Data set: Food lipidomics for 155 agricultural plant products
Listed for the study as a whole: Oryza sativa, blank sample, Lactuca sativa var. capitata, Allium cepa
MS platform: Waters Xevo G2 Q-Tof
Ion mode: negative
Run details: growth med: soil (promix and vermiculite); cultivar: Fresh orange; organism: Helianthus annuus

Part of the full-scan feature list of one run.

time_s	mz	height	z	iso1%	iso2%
539	150.066	2.0e2	-	-	-
540	195.810	1.9e2	-	-	-
540	670.465	2.8e2	-	-	-
540	148.053	1.5e2	-	-	-
540	324.704	1.5e2	-	-	-
540	769.411	1.8e2	-	-	-
541	938.532	2.1e2	-	-	-
541	197.814	1.7e2	-	-	-
541	791.409	2.1e2	-	-	-
541	756.450	2.0e2	-	-	-
541	101.934	1.5e2	-	-	-
542	692.455	1.9e2	-	-	-
542	120.059	1.5e2	-	-	-
542	673.479	3.0e2	-	-	-
542	870.635	2.3e2	-	-	-
543	694.462	3.4e2	-	-	-
543	127.054	2.8e2	-	-	-
543	739.452	2.3e2	-	-	-
543	124.051	1.9e2	-	-	-
543	696.480	3.5e2	-	-	-
543	699.492	2.2e2	-	-	-
543	125.035	1.5e2	-	-	-
543	322.720	3.2e2	-	-	-
543	937.541	2.6e2	-	-	-
543	939.551	2.5e2	-	-	-
543	157.928	1.8e2	-	-	-
543	219.844	1.6e2	-	-	-
543	692.440	1.8e2	-	-	-
544	670.445	2.4e2	-	-	-
544	159.978	2.3e2	-	-	-
544	698.498	2.0e2	-	-	-
544	123.054	1.9e2	-	-	-
544	180.838	7.2e2	-	-	-
544	769.426	2.4e2	-	-	-
544	672.469	5.7e2	-	-	-
544	144.881	2.6e2	-	-	-
545	697.478	5.2e2	-	-	-
545	669.459	6.0e2	-	-	-
545	134.041	2.1e2	-	-	-
545	144.876	1.6e2	-	-	-
546	937.530	3.6e2	-	-	-
546	324.708	3.0e2	-	-	-
546	939.532	2.2e2	-	-	-
546	107.025	1.8e2	-	-	-
546	142.884	2.2e2	-	-	-
546	324.719	1.6e2	-	-	-
547	106.041	5.6e2	-	-	-
547	938.527	6.3e2	-	-	-
547	101.933	2.2e2	-	-	-
547	139.011	1.9e2	-	-	-
548	791.419	3.0e2	-	-	-
548	130.041	2.0e2	-	-	-
548	146.964	1.6e2	-	-	-
548	195.809	1.6e2	-	-	-
549	696.467	5.2e2	-	-	-
549	691.435	3.2e2	-	-	-
549	951.494	1.9e2	-	-	-
549	694.461	4.3e2	-	-	-
549	144.883	3.1e2	-	-	-
549	694.451	4.5e2	-	-	-
549	202.936	1.9e2	-	-	-
550	322.718	2.9e2	-	-	-
550	673.477	2.1e2	-	-	-
550	219.846	3.5e2	-	-	-
550	692.433	1.6e2	-	-	-
550	669.449	6.3e2	-	-	-
550	142.882	2.3e2	-	-	-
551	672.469	5.1e2	-	-	-
551	698.488	3.6e2	1	40	-
551	938.520	2.8e2	-	-	-
551	195.812	1.8e2	-	-	-
551	123.059	1.8e2	-	-	-
552	697.485	4.6e2	-	-	-
552	124.053	1.8e2	-	-	-
552	691.435	4.4e2	-	-	-
552	729.430	2.0e2	-	-	-
552	696.464	3.9e2	-	-	-
552	136.052	2.2e2	-	-	-
553	672.462	4.0e2	-	-	-
553	870.640	2.3e2	-	-	-
553	142.885	1.6e2	-	-	-
553	800.540	2.5e2	-	-	-
553	757.447	1.5e2	-	-	-
553	937.528	3.6e2	-	-	-
553	754.425	1.8e2	-	-	-
554	669.444	7.4e2	-	-	-
554	106.041	1.7e2	-	-	-
554	101.935	1.7e2	-	-	-
554	975.806	5.6e2	-	-	-
554	938.551	2.2e2	-	-	-
554	975.832	1.9e2	-	-	-
555	197.811	3.9e2	-	-	-
555	696.475	3.3e2	-	-	-
555	195.816	2.4e2	-	-	-
555	130.042	3.6e2	-	-	-
555	150.068	2.7e2	-	-	-
555	793.445	1.8e2	-	-	-
556	697.483	5.4e2	-	-	-
556	180.839	6.7e2	-	-	-
556	732.435	1.7e2	-	-	-
556	939.535	2.2e2	-	-	-
557	937.544	5.6e2	-	-	-
557	142.883	2.9e2	-	-	-
557	221.841	2.4e2	-	-	-
557	151.052	1.7e2	-	-	-
557	974.809	5.8e2	-	-	-
557	696.473	6.9e2	-	-	-
557	753.418	2.1e2	-	-	-
557	187.945	1.7e2	-	-	-
557	134.036	2.5e2	-	-	-
557	951.498	2.2e2	-	-	-
558	124.053	2.2e2	-	-	-
558	791.409	1.9e2	-	-	-
558	938.538	1.7e2	-	-	-
558	157.935	2.3e2	-	-	-
559	139.004	1.7e2	-	-	-
559	106.042	2.8e2	-	-	-
559	761.438	1.9e2	-	-	-
559	101.936	1.9e2	-	-	-
559	187.940	1.9e2	-	-	-
559	324.710	2.7e2	-	-	-
560	694.452	4.6e2	-	-	-
560	120.056	1.6e2	-	-	-
560	939.532	1.5e2	-	-	-
560	110.035	2.1e2	-	-	-
560	134.040	2.0e2	-	-	-
560	952.520	1.6e2	-	-	-
560	123.059	2.1e2	-	-	-
560	485.282	1.5e2	-	-	-
561	322.714	2.4e2	-	-	-
561	136.051	1.6e2	-	-	-
561	123.055	2.6e2	-	-	-
561	692.438	1.8e2	-	-	-
561	673.475	3.4e2	-	-	-
561	951.516	2.8e2	-	-	-
561	125.038	1.9e2	-	-	-
561	124.055	1.7e2	-	-	-
561	756.457	1.6e2	-	-	-
562	320.717	3.1e2	-	-	-
562	729.445	1.7e2	-	-	-
562	670.448	2.0e2	-	-	-
562	120.059	1.8e2	-	-	-
563	697.474	4.8e2	-	-	-
563	793.442	2.6e2	-	-	-
563	938.527	2.6e2	-	-	-
563	159.979	1.8e2	-	-	-
563	148.051	2.1e2	-	-	-
564	691.444	2.8e2	-	-	-
564	951.503	1.9e2	-	-	-
564	739.455	1.6e2	-	-	-
564	691.428	4.3e2	-	-	-
564	871.632	1.5e2	-	-	-
564	694.440	3.0e2	-	-	-
564	937.531	3.8e2	-	-	-
564	195.819	1.8e2	-	-	-
565	697.499	3.2e2	-	-	-
565	320.721	2.4e2	-	-	-
565	146.879	2.5e2	-	-	-
565	134.038	2.4e2	-	-	-
566	180.842	6.6e2	-	-	-
566	692.436	2.9e2	-	-	-
566	670.452	2.1e2	-	-	-
566	698.485	2.1e2	-	-	-
566	286.762	1.7e2	-	-	-
566	320.717	2.6e2	-	-	-
567	142.884	3.0e2	-	-	-
567	696.474	6.5e2	-	-	-
567	109.043	6.1e2	-	-	-
567	697.490	4.0e2	-	-	-
567	106.037	1.9e2	-	-	-
567	139.003	1.8e2	-	-	-
567	134.035	2.5e2	-	-	-
567	791.405	1.5e2	-	-	-
568	125.031	3.2e2	-	-	-
568	699.495	2.5e2	-	-	-
568	107.022	2.2e2	-	-	-
568	197.808	2.6e2	-	-	-
568	951.524	2.1e2	-	-	-
568	692.446	1.8e2	-	-	-
568	195.814	1.7e2	-	-	-
568	694.461	5.0e2	-	-	-
568	159.979	1.5e2	-	-	-
569	669.447	6.8e2	-	-	-
569	778.422	1.6e2	-	-	-
569	698.472	2.3e2	-	-	-
569	699.493	1.5e2	-	-	-
570	231.928	1.8e2	-	-	-
570	937.531	4.0e2	-	-	-
570	697.474	4.6e2	-	-	-
570	320.717	3.8e2	-	-	-
570	669.455	6.7e2	-	-	-
570	144.883	2.8e2	-	-	-
571	791.426	1.7e2	-	-	-
571	753.424	1.8e2	-	-	-
571	769.438	2.1e2	-	-	-
572	756.438	2.9e2	-	-	-
572	187.942	2.4e2	-	-	-
572	672.475	6.3e2	1	49	-
572	112.998	2.5e2	-	-	-
572	144.878	3.5e2	-	-	-
572	154.055	2.1e2	-	-	-
573	691.436	3.7e2	1	67	-
573	756.454	2.6e2	-	-	-
573	693.455	7.3e2	1	60	-
573	106.040	2.2e2	-	-	-
573	137.008	1.7e2	-	-	-
573	139.005	1.6e2	-	-	-
574	144.885	2.1e2	-	-	-
574	231.930	1.5e2	-	-	-
574	123.058	3.4e2	-	-	-
574	754.418	1.9e2	-	-	-
574	672.466	7.3e2	-	-	-
575	109.037	5.9e2	-	-	-
575	142.882	2.7e2	-	-	-
575	130.041	2.0e2	-	-	-
575	136.055	1.6e2	-	-	-
575	123.052	2.9e2	-	-	-
575	182.838	1.6e2	-	-	-
577	952.510	2.6e2	-	-	-
577	951.529	2.2e2	-	-	-
577	201.955	1.7e2	-	-	-
577	696.469	7.3e2	-	-	-
577	322.712	2.4e2	-	-	-
577	754.418	2.0e2	-	-	-
577	670.453	2.5e2	-	-	-
578	951.516	3.1e2	-	-	-
578	789.402	1.9e2	-	-	-
578	694.455	4.1e2	-	-	-
578	144.881	3.1e2	-	-	-
578	101.935	2.3e2	-	-	-
579	938.543	6.3e2	-	-	-
579	939.527	3.3e2	-	-	-
579	148.051	2.2e2	-	-	-
579	105.046	1.6e2	-	-	-
579	124.050	2.0e2	-	-	-
579	670.460	1.9e2	-	-	-
579	130.042	1.8e2	-	-	-
580	937.546	5.1e2	-	-	-
580	793.439	2.0e2	-	-	-
580	734.473	1.7e2	-	-	-
580	112.997	1.6e2	-	-	-
580	691.445	5.8e2	-	-	-
581	699.493	1.8e2	-	-	-
581	1003.828	2.1e2	-	-	-
581	106.039	2.1e2	-	-	-
581	110.038	1.8e2	-	-	-
581	148.054	1.6e2	-	-	-
581	734.461	3.7e2	-	-	-
581	106.041	1.8e2	-	-	-
581	692.438	1.5e2	-	-	-
582	136.054	4.4e2	-	-	-
582	144.883	4.3e2	-	-	-
582	697.484	3.9e2	-	-	-
582	139.008	2.1e2	-	-	-
582	322.717	2.6e2	-	-	-
583	952.513	4.3e2	-	-	-
583	694.448	3.8e2	-	-	-
583	142.877	3.1e2	-	-	-
583	197.811	2.1e2	-	-	-
583	739.437	1.6e2	-	-	-
583	1004.830	3.3e2	-	-	-
583	1002.841	6.5e2	-	-	-
583	937.556	4.8e2	-	-	-
583	134.031	1.6e2	-	-	-
584	136.046	4.0e2	-	-	-
584	791.411	2.4e2	-	-	-
584	195.809	3.3e2	-	-	-
584	127.046	1.5e2	-	-	-
584	322.711	2.0e2	-	-	-
584	698.482	1.8e2	-	-	-
584	123.058	2.6e2	-	-	-
585	124.050	2.7e2	-	-	-
585	756.447	1.9e2	-	-	-
585	670.452	2.2e2	-	-	-
585	1002.851	6.0e2	-	-	-
586	672.473	5.7e2	-	-	-
586	937.532	3.9e2	-	-	-
586	694.448	2.7e2	-	-	-
586	159.976	2.1e2	-	-	-
586	195.812	3.0e2	-	-	-
586	139.051	1.5e2	-	-	-
586	106.040	2.4e2	-	-	-
586	139.005	1.9e2	-	-	-
586	1003.851	5.2e2	-	-	-
586	938.536	3.1e2	1	44	-
586	322.722	2.8e2	-	-	-
587	101.937	2.7e2	-	-	-
587	870.638	2.0e2	-	-	-
587	734.455	1.8e2	-	-	-
587	102.930	2.8e2	-	-	-
587	224.897	2.5e2	-	-	-
587	221.843	1.6e2	-	-	-
587	106.040	2.8e2	-	-	-
587	953.514	1.9e2	-	-	-
587	124.052	1.5e2	-	-	-
587	698.499	1.5e2	-	-	-
588	670.457	2.8e2	-	-	-
588	673.470	2.5e2	-	-	-
588	699.499	1.5e2	-	-	-
588	127.051	1.9e2	-	-	-
588	1002.850	4.4e2	-	-	-
588	195.811	3.3e2	-	-	-
588	793.422	1.6e2	-	-	-
588	157.929	1.5e2	-	-	-
589	101.935	5.0e2	-	-	-
589	951.511	4.2e2	-	-	-
589	938.555	2.9e2	-	-	-
589	142.881	2.0e2	-	-	-
589	197.807	1.6e2	-	-	-
589	696.461	5.3e2	-	-	-
589	952.515	3.2e2	-	-	-
590	1002.825	5.4e2	-	-	-
590	672.468	6.6e2	-	-	-
590	144.923	2.0e2	-	-	-
590	322.713	4.4e2	-	-	-
590	937.547	2.3e2	-	-	-
591	180.838	6.2e2	-	-	-
591	139.004	3.4e2	-	-	-
591	756.448	3.3e2	-	-	-
591	938.525	3.9e2	-	-	-
591	939.541	1.7e2	-	-	-
591	123.058	2.3e2	-	-	-
591	691.428	3.4e2	-	-	-
592	694.448	3.0e2	-	-	-
592	953.530	1.5e2	-	-	-
592	673.476	2.9e2	-	-	-
592	197.810	2.0e2	-	-	-
592	120.058	1.9e2	-	-	-
593	937.528	3.5e2	-	-	-
593	106.039	2.0e2	-	-	-
593	159.976	2.2e2	-	-	-
594	696.463	4.7e2	-	-	-
594	144.878	2.8e2	-	-	-
594	146.964	2.0e2	-	-	-
594	670.453	3.1e2	-	-	-
595	756.447	3.3e2	-	-	-
595	938.533	2.8e2	-	-	-
595	795.432	2.0e2	-	-	-
596	694.453	4.8e2	-	-	-
596	142.883	2.8e2	-	-	-
596	101.935	2.7e2	-	-	-
596	696.482	6.8e2	-	-	-
596	120.058	1.7e2	-	-	-
596	110.045	1.7e2	-	-	-
596	134.037	1.8e2	-	-	-
597	322.717	2.4e2	-	-	-
597	127.052	2.7e2	-	-	-
598	697.481	5.2e2	1	26	-
598	112.991	1.6e2	-	-	-
598	756.456	2.3e2	-	-	-
598	673.483	3.5e2	-	-	-
598	694.464	3.4e2	-	-	-
599	951.525	5.3e2	-	-	-
599	485.286	1.8e2	-	-	-
599	245.949	1.6e2	-	-	-
600	106.041	2.7e2	-	-	-
600	134.039	2.2e2	-	-	-
600	939.529	1.8e2	-	-	-
600	159.974	2.8e2	-	-	-
600	696.474	6.1e2	-	-	-
600	769.435	2.1e2	-	-	-
600	195.814	1.7e2	-	-	-
601	669.460	4.9e2	-	-	-
601	142.885	2.5e2	-	-	-
601	123.059	4.1e2	-	-	-
602	182.839	2.2e2	-	-	-
602	201.956	2.2e2	-	-	-
602	320.719	3.4e2	-	-	-
602	692.448	1.8e2	-	-	-
602	124.049	1.9e2	-	-	-
602	187.946	1.5e2	-	-	-
602	116.924	1.5e2	-	-	-
603	197.808	2.0e2	-	-	-
603	322.708	2.9e2	-	-	-
603	106.046	2.0e2	-	-	-
603	139.050	2.4e2	-	-	-
604	696.470	5.9e2	-	-	-
604	694.458	4.7e2	-	-	-
604	691.433	3.5e2	-	-	-
604	698.493	1.8e2	-	-	-
604	180.837	6.4e2	-	-	-
604	187.941	2.1e2	-	-	-
605	699.485	2.2e2	-	-	-
605	938.530	2.6e2	-	-	-
605	144.880	3.7e2	-	-	-
605	670.452	3.4e2	-	-	-
606	127.054	2.6e2	-	-	-
606	197.809	2.5e2	-	-	-
606	756.441	2.1e2	-	-	-
607	672.467	6.4e2	-	-	-
607	197.803	3.5e2	-	-	-
607	318.714	2.1e2	-	-	-
607	691.445	1.7e2	-	-	-
607	123.056	2.9e2	-	-	-
607	938.529	2.3e2	1	69	-
608	698.481	1.8e2	-	-	-
608	110.039	2.3e2	-	-	-
608	125.035	1.6e2	-	-	-
608	144.883	4.0e2	-	-	-
608	793.441	3.2e2	-	-	-
